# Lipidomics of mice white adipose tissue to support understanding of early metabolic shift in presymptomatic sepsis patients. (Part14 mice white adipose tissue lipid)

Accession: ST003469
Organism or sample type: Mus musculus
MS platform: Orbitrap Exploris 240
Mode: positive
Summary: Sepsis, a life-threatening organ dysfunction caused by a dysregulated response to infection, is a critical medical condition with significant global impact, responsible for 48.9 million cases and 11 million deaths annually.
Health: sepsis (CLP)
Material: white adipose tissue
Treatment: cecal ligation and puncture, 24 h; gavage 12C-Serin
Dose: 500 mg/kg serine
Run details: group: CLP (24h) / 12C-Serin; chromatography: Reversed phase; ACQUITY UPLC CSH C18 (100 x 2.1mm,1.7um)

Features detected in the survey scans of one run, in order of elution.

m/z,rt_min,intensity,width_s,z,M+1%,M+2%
970.298,13.46,1.1e6,4,1,61,-
891.211,13.46,4.2e5,3,-,-,-
224.128,13.46,3.8e5,15,-,-,-
1090.411,13.46,3.4e5,4,-,-,-
1025.364,13.46,2.9e5,3,-,-,-
723.532,13.47,9.0e5,19,-,-,-
652.588,13.47,6.0e5,3,-,-,-
666.604,13.47,5.6e5,3,-,-,-
1101.818,13.47,5.0e5,5,-,-,-
852.262,13.47,4.6e5,7,-,-,-
1078.600,13.47,4.1e5,4,-,-,-
1066.991,13.47,3.6e5,4,-,-,-
1066.793,13.47,3.3e5,4,-,-,-
750.559,13.48,6.1e5,18,-,-,-
940.368,13.48,3.1e5,3,-,-,-
849.272,13.49,1.9e6,7,-,-,-
690.567,13.49,9.4e5,3,1,50,-
685.436,13.49,7.9e5,16,-,-,-
1125.031,13.49,4.3e5,3,-,-,-
695.523,13.49,4.1e5,5,-,-,-
1113.424,13.49,4.0e5,5,-,-,-
788.616,13.49,2.9e5,7,-,-,-
1005.166,13.50,3.7e6,4,1,92,92
967.212,13.50,3.6e6,3,1,83,74
989.188,13.50,3.5e6,4,-,-,-
626.535,13.50,1.4e6,7,1,44,-
1176.291,13.50,1.3e6,5,1,103,80
1118.222,13.50,1.2e6,5,-,-,-
1011.251,13.50,9.7e5,4,-,-,-
1084.344,13.50,8.4e5,7,-,-,-
879.159,13.50,7.9e5,3,-,-,-
1141.202,13.50,7.2e5,3,1,61,-
1140.211,13.50,5.6e5,3,-,-,-
1010.166,13.50,5.2e5,9,1,70,-
921.017,13.50,5.0e5,3,-,-,-
878.162,13.50,4.9e5,4,-,-,-
1155.181,13.50,4.3e5,4,1,114,-
1025.262,13.50,4.1e5,5,-,-,-
985.370,13.50,4.0e5,3,-,-,-
631.491,13.50,3.8e5,3,-,-,-
